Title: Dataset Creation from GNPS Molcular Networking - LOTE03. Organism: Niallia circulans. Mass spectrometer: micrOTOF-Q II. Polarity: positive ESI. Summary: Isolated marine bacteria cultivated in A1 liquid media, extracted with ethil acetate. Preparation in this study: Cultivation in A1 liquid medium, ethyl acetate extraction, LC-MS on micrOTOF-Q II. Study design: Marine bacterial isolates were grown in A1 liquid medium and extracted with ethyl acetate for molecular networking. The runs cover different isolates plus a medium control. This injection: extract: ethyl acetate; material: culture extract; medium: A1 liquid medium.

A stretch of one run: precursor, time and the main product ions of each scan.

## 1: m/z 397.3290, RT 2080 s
(105.0671,10%)
(105.9581,1%)
(108.0444,2%)
(273.1743,2%)
(279.2297,3%)
(284.1605,2%)
(317.2758,1%)
(321.0454,3%)
(325.6874,1%)
(359.2375,3%)
(379.3320,2%)
(382.3401,2%)
(387.2512,2%)
(392.9211,2%)
(395.4142,2%)
(397.3275,100%)

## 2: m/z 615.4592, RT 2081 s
(97.0965,18%)
(117.0792,25%)
(265.1677,22%)
(341.3431,28%)
(353.2106,24%)
(397.2353,17%)
(400.3547,17%)
(415.2520,84%)
(416.2551,18%)
(421.2297,20%)
(429.3763,22%)
(594.4653,29%)
(595.4709,29%)
(597.4587,40%)
(598.5121,20%)
(612.6105,26%)
(613.4849,59%)
(615.4609,100%)

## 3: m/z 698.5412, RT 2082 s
(103.0414,60%)
(109.0957,44%)
(279.1488,33%)
(311.2865,100%)
(315.2923,39%)
(389.2523,56%)
(429.2262,67%)
(443.3174,34%)
(448.2881,43%)
(469.3250,83%)
(497.3253,36%)
(563.4001,34%)
(621.4394,56%)
(679.5255,41%)
(680.4992,41%)
(681.5341,91%)
(682.5726,34%)
(696.5714,99%)

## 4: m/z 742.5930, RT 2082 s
(117.0879,10%)
(283.2634,13%)
(291.2096,16%)
(292.7152,8%)
(301.2690,12%)
(311.2802,10%)
(323.1774,8%)
(329.3085,11%)
(359.3192,10%)
(390.7389,8%)
(407.3121,15%)
(428.2320,8%)
(435.3784,9%)
(475.4137,9%)
(725.5645,20%)
(726.5466,20%)
(740.5906,13%)
(742.5897,100%)

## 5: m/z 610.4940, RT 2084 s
(101.0539,17%)
(103.0372,56%)
(295.1628,32%)
(313.1890,19%)
(313.3115,21%)
(341.1785,58%)
(341.3262,58%)
(385.3650,25%)
(415.2492,26%)
(524.2229,19%)
(578.4504,17%)
(593.4600,100%)
(594.4680,80%)
(595.4813,18%)
(597.4883,18%)
(607.5660,25%)
(608.6039,41%)
(610.4879,91%)

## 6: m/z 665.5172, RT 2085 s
(117.0873,53%)
(133.0834,38%)
(270.7165,100%)
(271.7275,39%)
(273.2868,38%)
(275.2871,40%)
(276.1471,44%)
(291.2143,34%)
(299.7567,67%)
(309.2534,34%)
(403.2427,44%)
(414.2823,33%)
(425.3095,34%)
(429.3063,36%)
(445.4042,34%)
(523.3397,34%)
(605.4566,34%)
(663.4635,79%)

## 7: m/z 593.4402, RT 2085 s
(269.2477,72%)
(283.2587,32%)
(299.2990,64%)
(309.1874,38%)
(329.3027,100%)
(343.3258,31%)
(353.2194,59%)
(387.3263,25%)
(395.2370,21%)
(405.3471,24%)
(441.2677,20%)
(486.3228,25%)
(559.5124,22%)
(569.3171,24%)
(572.4026,20%)
(579.4689,26%)
(591.3958,41%)
(591.5520,57%)

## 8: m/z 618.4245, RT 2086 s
(261.1422,22%)
(283.2616,50%)
(325.3043,24%)
(327.1941,21%)
(338.2471,21%)
(341.3660,26%)
(353.1904,22%)
(377.2110,27%)
(380.2913,28%)
(419.2477,26%)
(447.4170,35%)
(601.4092,30%)
(613.3777,26%)
(615.4358,91%)
(615.5718,53%)
(616.4426,100%)
(616.5782,65%)
(616.7419,36%)

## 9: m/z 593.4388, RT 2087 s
(114.9721,19%)
(133.0865,34%)
(265.1955,31%)
(269.2481,100%)
(270.2598,20%)
(299.2915,48%)
(309.1737,27%)
(341.3361,36%)
(385.3705,33%)
(403.3600,20%)
(450.7906,19%)
(459.3306,20%)
(463.3938,27%)
(507.3357,22%)
(577.4907,18%)
(579.4913,58%)
(590.5050,33%)
(591.3871,43%)

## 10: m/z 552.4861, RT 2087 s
(131.0920,8%)
(283.1866,11%)
(283.2929,13%)
(284.2984,8%)
(285.2729,56%)
(286.2847,10%)
(299.3231,9%)
(341.3482,19%)
(343.3192,94%)
(344.3369,20%)
(401.3627,17%)
(423.3156,8%)
(533.4473,8%)
(535.4571,35%)
(536.4775,11%)
(549.4669,9%)
(550.6172,100%)
(552.4860,38%)

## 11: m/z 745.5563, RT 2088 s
(117.0883,16%)
(271.2799,15%)
(291.2104,39%)
(293.1922,14%)
(329.3049,37%)
(341.3505,29%)
(350.9246,16%)
(362.2284,15%)
(370.3587,20%)
(425.3094,17%)
(426.3153,15%)
(430.2834,15%)
(465.3246,15%)
(483.3514,17%)
(523.3828,16%)
(726.6295,15%)
(742.5972,25%)
(743.6080,100%)

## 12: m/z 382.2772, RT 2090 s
(97.0022,1%)
(98.0027,1%)
(99.0206,4%)
(105.0666,2%)
(126.0332,13%)
(127.0339,1%)
(382.2766,100%)

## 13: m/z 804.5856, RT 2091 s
(101.0532,19%)
(117.0871,10%)
(133.0863,10%)
(262.1732,14%)
(283.3027,15%)
(291.6992,13%)
(292.7329,18%)
(311.3251,12%)
(336.7453,16%)
(337.7639,12%)
(341.3425,100%)
(353.2091,14%)
(361.2317,12%)
(369.3674,17%)
(383.2856,13%)
(389.2524,14%)
(525.2932,12%)
(649.4112,11%)

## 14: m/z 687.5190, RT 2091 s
(101.0556,95%)
(277.7094,17%)
(285.2741,45%)
(292.2101,21%)
(293.2301,14%)
(321.7452,25%)
(322.2534,21%)
(350.7507,14%)
(447.2841,14%)
(449.3228,13%)
(462.3676,13%)
(472.3011,17%)
(473.3357,14%)
(503.3179,15%)
(530.3683,17%)
(653.4981,16%)
(684.5592,63%)
(685.5541,100%)

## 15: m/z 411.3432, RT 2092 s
(101.9400,2%)
(103.0175,4%)
(105.0649,39%)
(114.1350,7%)
(126.0264,6%)
(205.1675,1%)
(265.1870,2%)
(271.1481,3%)
(353.1422,1%)
(353.2732,4%)
(383.2300,4%)
(409.2910,13%)
(411.3476,100%)

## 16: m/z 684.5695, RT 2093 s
(101.0550,18%)
(109.0903,4%)
(277.7114,6%)
(321.7399,4%)
(329.3123,7%)
(333.2143,4%)
(351.2480,4%)
(411.3565,5%)
(465.3282,4%)
(479.3972,6%)
(480.4295,3%)
(523.3923,4%)
(560.3574,4%)
(664.4608,4%)
(667.5455,3%)
(681.6279,5%)
(682.5419,5%)
(684.5606,100%)

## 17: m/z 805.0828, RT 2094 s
(177.1074,13%)
(258.1872,32%)
(264.2580,16%)
(280.2031,28%)
(283.3046,41%)
(293.2233,20%)
(311.3174,18%)
(339.2252,29%)
(341.3385,100%)
(342.3369,21%)
(369.3768,30%)
(399.3747,20%)
(399.4779,14%)
(414.3423,14%)
(427.4026,21%)
(454.8847,14%)
(515.4478,16%)
(573.5257,16%)

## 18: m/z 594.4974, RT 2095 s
(95.0749,20%)
(269.2454,100%)
(272.2383,20%)
(273.1566,23%)
(299.2848,62%)
(313.3062,31%)
(314.2397,22%)
(327.3253,23%)
(343.3051,46%)
(357.3033,36%)
(385.3456,39%)
(411.2458,20%)
(429.4061,24%)
(579.4548,23%)
(591.4238,21%)
(591.5856,27%)
(592.3841,29%)
(592.5950,69%)

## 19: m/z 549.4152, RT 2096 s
(89.0515,9%)
(98.0994,9%)
(111.1127,12%)
(283.2682,9%)
(285.2768,38%)
(289.1712,9%)
(296.3025,9%)
(298.3472,16%)
(299.3335,11%)
(341.3434,20%)
(343.3135,100%)
(380.2144,9%)
(415.2515,11%)
(469.3263,9%)
(533.4707,20%)
(535.4697,35%)
(547.3395,16%)
(547.5281,13%)

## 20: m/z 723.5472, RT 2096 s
(117.0863,69%)
(283.2998,34%)
(291.2114,74%)
(293.6957,36%)
(301.1837,39%)
(309.2114,45%)
(330.3240,36%)
(331.2516,45%)
(341.3521,85%)
(349.2608,73%)
(361.2155,35%)
(379.7826,41%)
(391.3153,34%)
(407.2837,35%)
(523.3832,48%)
(707.6001,100%)
(708.6198,36%)
(721.4993,50%)

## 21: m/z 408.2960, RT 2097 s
(98.9391,3%)
(99.0151,6%)
(105.0613,7%)
(126.0357,19%)
(267.1208,7%)
(360.3195,4%)
(366.2462,5%)
(391.3328,2%)
(408.2943,100%)

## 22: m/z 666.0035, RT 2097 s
(255.8005,57%)
(271.2006,79%)
(273.1850,96%)
(279.7066,49%)
(294.1718,56%)
(308.3706,52%)
(309.2148,58%)
(311.2846,76%)
(328.0797,51%)
(357.7600,53%)
(361.2293,69%)
(411.2668,63%)
(428.2879,100%)
(433.2327,59%)
(434.2285,60%)
(486.3250,91%)
(608.3871,76%)
(663.5463,56%)

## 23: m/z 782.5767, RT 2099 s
(262.1862,79%)
(269.7017,50%)
(270.7014,59%)
(271.7014,50%)
(276.1433,56%)
(299.7414,58%)
(314.7332,81%)
(317.2115,52%)
(336.7562,55%)
(337.2476,47%)
(349.2263,48%)
(350.2482,57%)
(358.7599,69%)
(369.3835,100%)
(427.4079,50%)
(428.4138,90%)
(604.3701,63%)
(605.4268,49%)

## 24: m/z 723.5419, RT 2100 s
(111.0437,21%)
(291.2177,67%)
(309.2271,21%)
(328.7389,20%)
(341.3385,75%)
(349.2474,52%)
(385.4039,22%)
(389.2374,21%)
(407.3044,100%)
(408.3233,22%)
(429.2707,33%)
(465.3320,42%)
(523.3712,36%)
(545.3817,22%)
(598.4365,20%)
(707.6125,36%)
(721.4855,28%)
(721.6390,23%)

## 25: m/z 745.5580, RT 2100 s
(117.0898,56%)
(283.3140,26%)
(291.2137,94%)
(329.3117,38%)
(331.2175,31%)
(335.2568,37%)
(341.3557,36%)
(349.2498,58%)
(353.2480,32%)
(369.3699,36%)
(382.2889,45%)
(389.2526,41%)
(407.2943,60%)
(435.3516,29%)
(524.3854,33%)
(725.5880,30%)
(742.5828,67%)
(743.5906,100%)

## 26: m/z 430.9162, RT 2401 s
(107.0796,11%)
(122.0638,7%)
(158.9622,100%)
(159.1011,7%)
(199.9926,15%)
(226.1811,9%)
(273.0576,7%)
(282.0113,9%)
(294.9387,65%)
(295.0717,23%)
(311.2938,34%)
(316.1365,6%)
(333.2086,9%)
(346.3436,9%)
(385.2595,10%)
(402.1131,13%)
(428.2916,9%)
(429.3483,18%)

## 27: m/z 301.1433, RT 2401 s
(94.0527,8%)
(95.0472,9%)
(96.0351,16%)
(105.0588,10%)
(108.0700,8%)
(111.1067,6%)
(123.9491,5%)
(223.2639,2%)
(254.0500,5%)
(256.0430,7%)
(258.0570,5%)
(259.0892,6%)
(268.2462,10%)
(274.0903,4%)
(283.2422,5%)
(284.2268,7%)
(299.3211,2%)
(301.1406,100%)

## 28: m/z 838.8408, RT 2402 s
(294.9481,5%)
(362.9190,4%)
(414.2637,3%)
(430.9150,100%)
(431.9234,19%)
(432.9318,14%)
(456.8445,3%)
(551.4785,3%)
(560.8811,3%)
(566.8803,4%)
(570.0292,3%)
(589.5306,3%)
(664.5004,3%)
(703.8381,3%)

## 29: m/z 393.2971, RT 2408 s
(100.0804,6%)
(103.0456,8%)
(105.0597,23%)
(108.0426,6%)
(121.0386,6%)
(131.0688,6%)
(149.0125,5%)
(149.0793,7%)
(267.0710,4%)
(280.2365,6%)
(281.1637,4%)
(308.1183,5%)
(313.2180,4%)
(329.1858,6%)
(335.1542,5%)
(352.2649,7%)
(391.2305,4%)
(393.2965,100%)

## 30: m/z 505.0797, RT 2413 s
(257.0894,6%)
(281.9341,8%)
(299.1507,6%)
(301.1418,100%)
(302.1373,13%)
(302.3124,6%)
(311.1274,6%)
(313.2754,30%)
(314.2737,21%)
(315.1487,29%)
(328.2234,8%)
(330.1793,6%)
(346.9125,6%)
(348.0533,6%)
(382.9439,7%)
(389.0019,6%)
(429.0156,8%)
(460.3281,6%)

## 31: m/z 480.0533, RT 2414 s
(105.0651,24%)
(251.0987,15%)
(276.1558,16%)
(281.1667,14%)
(287.2263,12%)
(290.1851,14%)
(291.2006,20%)
(292.0423,15%)
(301.1442,100%)
(302.1270,16%)
(317.1438,22%)
(322.0989,11%)
(324.0528,12%)
(330.0317,12%)
(334.0532,29%)
(357.0773,11%)
(441.3087,14%)
(465.1917,14%)

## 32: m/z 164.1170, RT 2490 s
(103.0504,12%)
(105.0668,100%)
(106.0695,11%)

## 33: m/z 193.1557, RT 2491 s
(103.0503,16%)
(105.0675,100%)
(106.0704,10%)
(122.0931,6%)

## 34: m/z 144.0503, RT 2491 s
(90.9776,19%)
(91.0375,14%)
(94.9801,20%)
(105.1094,5%)
(112.0228,56%)
(113.0316,100%)
(114.0280,21%)

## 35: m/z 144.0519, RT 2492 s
(105.0632,41%)
(112.0172,100%)
(113.0292,84%)
(115.0200,12%)
(121.9951,7%)

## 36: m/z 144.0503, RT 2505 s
(86.0056,25%)
(112.0114,100%)
(113.0257,68%)
(114.0255,8%)
(126.0235,21%)

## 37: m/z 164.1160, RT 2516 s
(103.0505,13%)
(105.0667,100%)
(106.0690,10%)

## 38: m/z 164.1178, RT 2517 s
(103.0501,16%)
(105.0675,100%)
(106.0712,11%)

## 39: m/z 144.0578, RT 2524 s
(112.0162,100%)
(113.0326,39%)
(115.0319,21%)
(122.9358,21%)
(126.0331,92%)

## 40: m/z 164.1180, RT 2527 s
(103.0498,14%)
(105.0668,100%)
(106.0707,11%)

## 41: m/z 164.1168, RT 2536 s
(103.0500,15%)
(105.0672,100%)
(106.0687,11%)

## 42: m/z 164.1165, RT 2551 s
(103.0516,13%)
(105.0668,100%)
(106.0712,11%)

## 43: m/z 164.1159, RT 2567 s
(103.0496,13%)
(105.0674,100%)
(106.0703,14%)

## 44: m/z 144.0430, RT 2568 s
(97.0169,19%)
(97.9966,17%)
(99.0027,17%)
(112.0167,23%)
(113.0290,100%)
(113.9443,3%)
(114.0342,11%)
(115.0068,15%)
(144.0450,67%)

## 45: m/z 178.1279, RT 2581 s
(103.0497,18%)
(105.0662,100%)
(106.0703,13%)

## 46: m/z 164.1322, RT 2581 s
(103.0505,16%)
(105.0669,100%)
(106.0693,11%)

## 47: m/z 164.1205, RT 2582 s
(103.0513,12%)
(105.0672,100%)
(106.0693,11%)

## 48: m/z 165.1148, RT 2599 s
(103.0502,11%)
(105.0672,100%)
(106.0687,12%)

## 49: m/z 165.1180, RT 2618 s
(103.0503,15%)
(105.0673,100%)
(106.0707,11%)

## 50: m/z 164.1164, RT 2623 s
(103.0500,15%)
(105.0666,100%)
(106.0718,11%)

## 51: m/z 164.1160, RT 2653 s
(103.0499,13%)
(105.0668,100%)
(106.0703,13%)

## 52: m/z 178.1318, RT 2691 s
(103.0482,23%)
(105.0670,100%)
(106.0693,12%)

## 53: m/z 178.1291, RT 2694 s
(103.0523,17%)
(105.0666,100%)
(106.0705,13%)
(122.0917,4%)

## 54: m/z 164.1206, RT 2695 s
(103.0499,12%)
(105.0670,100%)
(106.0694,12%)
